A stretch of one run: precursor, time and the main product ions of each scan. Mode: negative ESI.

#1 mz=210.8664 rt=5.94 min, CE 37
(126.9050,100)

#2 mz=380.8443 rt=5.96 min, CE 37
(126.9050,100)
(128.9596,26)

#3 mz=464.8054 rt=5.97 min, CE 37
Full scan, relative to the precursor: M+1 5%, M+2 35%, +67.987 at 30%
(126.9053,13)
(128.9597,100)
(212.9212,3)

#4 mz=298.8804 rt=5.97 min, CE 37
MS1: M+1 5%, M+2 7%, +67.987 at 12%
(126.9050,42)
(128.9596,100)
(130.9577,57)
(131.9099,10)
(215.0958,9)

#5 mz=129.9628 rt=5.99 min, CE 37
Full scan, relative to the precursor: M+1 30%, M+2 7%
(71.0153,100)
(71.0193,98)
(88.0405,53)
(89.0147,38)

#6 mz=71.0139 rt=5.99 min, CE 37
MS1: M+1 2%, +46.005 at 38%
(50.4193,2)
(51.1795,2)
(51.7789,2)
(52.5038,2)
(53.0030,5)
(56.5439,2)
(58.5920,3)
(65.3928,3)
(71.0139,100)

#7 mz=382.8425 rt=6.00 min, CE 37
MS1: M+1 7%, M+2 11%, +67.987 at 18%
(50.1258,7)
(59.2146,6)
(97.7716,5)
(128.9597,100)
(130.9578,37)
(131.7603,7)

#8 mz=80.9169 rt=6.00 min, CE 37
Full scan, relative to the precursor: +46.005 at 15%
(80.9169,100)
(80.9906,1)

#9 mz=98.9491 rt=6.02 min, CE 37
(82.9541,4)
(98.9491,100)

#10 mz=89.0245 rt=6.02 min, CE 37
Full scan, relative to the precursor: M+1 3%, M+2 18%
(55.8895,4)
(66.1216,5)
(67.9557,7)
(69.4045,5)
(72.8709,5)
(77.6371,5)
(89.0246,100)

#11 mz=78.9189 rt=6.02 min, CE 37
(78.9189,100)

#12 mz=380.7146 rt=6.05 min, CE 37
(126.9051,100)
(128.9596,8)
(380.7151,12)

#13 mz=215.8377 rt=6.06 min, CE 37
(50.2620,3)
(72.2979,4)
(95.8803,3)
(102.3763,2)
(126.9052,46)
(215.8380,100)

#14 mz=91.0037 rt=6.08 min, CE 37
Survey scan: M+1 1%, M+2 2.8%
(50.0032,100)
(64.0191,60)
(82.8705,60)

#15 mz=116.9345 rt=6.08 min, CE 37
(65.0144,7)
(73.0296,31)
(90.0097,44)
(116.9348,100)

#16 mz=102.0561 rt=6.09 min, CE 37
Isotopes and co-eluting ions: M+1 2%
(53.2806,21)
(54.1997,22)
(62.7264,18)
(72.0156,44)
(74.7996,19)
(76.6329,19)
(102.0559,100)

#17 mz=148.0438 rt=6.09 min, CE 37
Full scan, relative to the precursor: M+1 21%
(72.2769,85)
(72.2807,100)
(127.3765,82)

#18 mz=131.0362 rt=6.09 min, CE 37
(71.0185,4)
(127.8361,4)
(131.0361,100)

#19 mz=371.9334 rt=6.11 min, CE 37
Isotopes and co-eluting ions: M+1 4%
(52.9034,4)
(58.1901,4)
(58.2563,4)
(63.7943,4)
(72.5702,8)
(86.4316,5)
(95.5517,5)
(126.9050,100)

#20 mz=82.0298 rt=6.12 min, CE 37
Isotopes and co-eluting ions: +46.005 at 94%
(55.8939,18)
(67.9249,19)
(82.0298,100)

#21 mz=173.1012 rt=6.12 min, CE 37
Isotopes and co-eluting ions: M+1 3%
(53.9413,40)
(70.0442,45)
(85.0297,54)
(86.0331,73)
(173.1023,100)

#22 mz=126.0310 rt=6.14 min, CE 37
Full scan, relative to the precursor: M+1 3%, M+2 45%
(50.9380,21)
(54.0317,16)
(55.0742,16)
(126.0308,100)

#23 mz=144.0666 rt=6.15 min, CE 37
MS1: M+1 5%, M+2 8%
(58.0297,100)
(76.0703,13)
(102.0562,74)
(117.0206,22)

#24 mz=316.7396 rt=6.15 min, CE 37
(126.9049,30)
(136.1755,4)
(185.1152,3)
(316.7396,100)

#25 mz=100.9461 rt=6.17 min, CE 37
(55.0065,1)
(57.0343,1)
(84.9512,5)
(100.9461,100)

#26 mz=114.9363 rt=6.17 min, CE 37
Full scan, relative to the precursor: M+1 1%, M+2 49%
(64.6985,2)
(72.7503,3)
(73.0406,4)
(111.8072,2)
(114.9364,100)

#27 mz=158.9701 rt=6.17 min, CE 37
(75.0087,100)
(85.0564,3)
(90.0095,4)
(132.0317,3)

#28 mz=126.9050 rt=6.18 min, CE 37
(126.9051,100)

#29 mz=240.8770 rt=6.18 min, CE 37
(56.6364,4)
(61.6878,4)
(72.7688,5)
(80.6289,4)
(92.8925,3)
(113.5531,4)
(126.9050,100)
(128.0812,4)
(165.5037,4)
(216.7228,4)

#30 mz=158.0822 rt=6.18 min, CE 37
(72.0454,100)
(150.0816,26)
(158.0831,27)

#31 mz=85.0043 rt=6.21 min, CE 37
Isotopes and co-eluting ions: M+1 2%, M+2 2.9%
(57.9933,8)
(80.9253,1)
(85.0043,100)

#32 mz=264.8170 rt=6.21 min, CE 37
(98.9490,100)
(112.9855,26)
(126.9050,52)
(198.7738,3)
(222.9362,3)
(264.8179,5)

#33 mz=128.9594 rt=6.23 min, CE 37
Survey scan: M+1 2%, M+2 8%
(50.9035,85)
(84.3879,84)
(117.7847,100)

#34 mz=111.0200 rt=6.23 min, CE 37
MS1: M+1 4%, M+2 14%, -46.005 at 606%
(55.6530,19)
(64.0194,28)
(86.4790,20)
(92.4346,22)
(100.8508,20)
(111.0200,100)

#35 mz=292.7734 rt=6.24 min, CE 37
(126.9050,100)
(292.7736,35)

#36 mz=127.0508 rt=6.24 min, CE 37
(126.9051,100)

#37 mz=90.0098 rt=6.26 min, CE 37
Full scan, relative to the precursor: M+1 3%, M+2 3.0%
(55.6788,7)
(69.4517,8)
(71.4480,28)
(73.6479,7)
(90.0098,100)

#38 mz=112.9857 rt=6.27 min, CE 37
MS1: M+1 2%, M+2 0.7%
(68.9957,100)
(112.9860,3)

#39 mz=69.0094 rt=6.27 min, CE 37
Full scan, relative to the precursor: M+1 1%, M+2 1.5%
(51.1154,3)
(69.0094,100)

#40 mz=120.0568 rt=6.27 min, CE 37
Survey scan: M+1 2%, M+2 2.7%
(105.0335,5)
(120.0569,100)

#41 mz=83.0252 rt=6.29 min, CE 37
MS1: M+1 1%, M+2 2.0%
(62.1059,2)
(83.0251,100)

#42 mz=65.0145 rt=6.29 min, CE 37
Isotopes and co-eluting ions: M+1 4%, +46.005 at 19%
(64.0067,6)
(65.0145,100)

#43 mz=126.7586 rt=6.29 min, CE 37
(126.9051,100)

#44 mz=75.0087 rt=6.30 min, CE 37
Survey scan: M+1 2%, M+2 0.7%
(72.9931,9)
(75.0088,100)

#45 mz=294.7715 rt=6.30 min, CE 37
(96.9644,2)
(126.9052,100)
(138.1271,2)
(294.7725,30)

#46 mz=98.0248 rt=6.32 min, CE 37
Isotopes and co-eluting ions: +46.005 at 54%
(50.5424,49)
(53.5240,50)
(72.3475,100)
(77.9748,96)
(80.6743,57)
(80.7979,50)
(98.0247,94)

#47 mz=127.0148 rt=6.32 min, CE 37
(126.9051,100)
(127.0515,1)

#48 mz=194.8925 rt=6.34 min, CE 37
(126.9051,100)
(194.8930,4)

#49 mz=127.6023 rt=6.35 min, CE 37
(64.4656,100)

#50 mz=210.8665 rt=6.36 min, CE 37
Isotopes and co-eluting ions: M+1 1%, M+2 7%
(126.9052,100)

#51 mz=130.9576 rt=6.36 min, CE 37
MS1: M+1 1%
(79.9675,78)
(87.0451,100)
(92.1244,65)

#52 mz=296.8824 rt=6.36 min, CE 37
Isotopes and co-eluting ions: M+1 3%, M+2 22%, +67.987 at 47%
(57.4355,5)
(63.4019,6)
(83.6892,6)
(105.3916,5)
(118.7145,6)
(128.9595,100)
(170.5397,5)

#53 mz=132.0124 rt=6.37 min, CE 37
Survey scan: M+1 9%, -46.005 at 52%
(50.0032,89)
(58.7428,100)
(60.7357,82)
(68.2817,93)
(93.1708,74)
(123.3408,83)

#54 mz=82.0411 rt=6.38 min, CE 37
(55.7385,53)
(69.2451,46)
(78.4603,51)
(79.7133,49)
(82.0410,100)

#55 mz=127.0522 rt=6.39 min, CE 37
(126.9051,100)

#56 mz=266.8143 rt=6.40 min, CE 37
(71.9711,10)
(77.9362,4)
(98.9491,21)
(100.9461,100)
(126.9051,100)

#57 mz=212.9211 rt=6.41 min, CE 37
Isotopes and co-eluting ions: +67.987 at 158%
(126.9051,100)
(128.9594,16)
(163.0684,7)

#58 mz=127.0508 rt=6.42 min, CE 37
(126.9051,100)
(127.0516,1)

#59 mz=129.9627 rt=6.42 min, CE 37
(63.0870,78)
(89.0148,100)

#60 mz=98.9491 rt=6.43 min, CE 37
(82.9543,4)
(98.9492,100)

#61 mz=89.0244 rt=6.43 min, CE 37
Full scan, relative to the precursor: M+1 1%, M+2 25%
(55.1922,5)
(72.3543,10)
(89.0245,100)

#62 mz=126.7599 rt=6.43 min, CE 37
(126.9051,100)

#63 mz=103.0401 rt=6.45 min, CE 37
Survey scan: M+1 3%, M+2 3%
(58.6373,2)
(59.0137,100)
(72.7542,3)
(76.5460,2)
(103.0399,12)

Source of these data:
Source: Mus musculus
MS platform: Thermo Q Exactive Plus Orbitrap
This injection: treatment: 5 mM glutamine resupply after glutamine-free medium; time: 60 min after glutamine; material: primary hepatocytes; genotype: GLS2 knockout; chromatography: Other; HILICpak VT50 2D column (150 mm x 2.0 mm, 5 µm particle size, Shodex, Japan)
Study: GLS2KO vs WT mouse hepatocytes
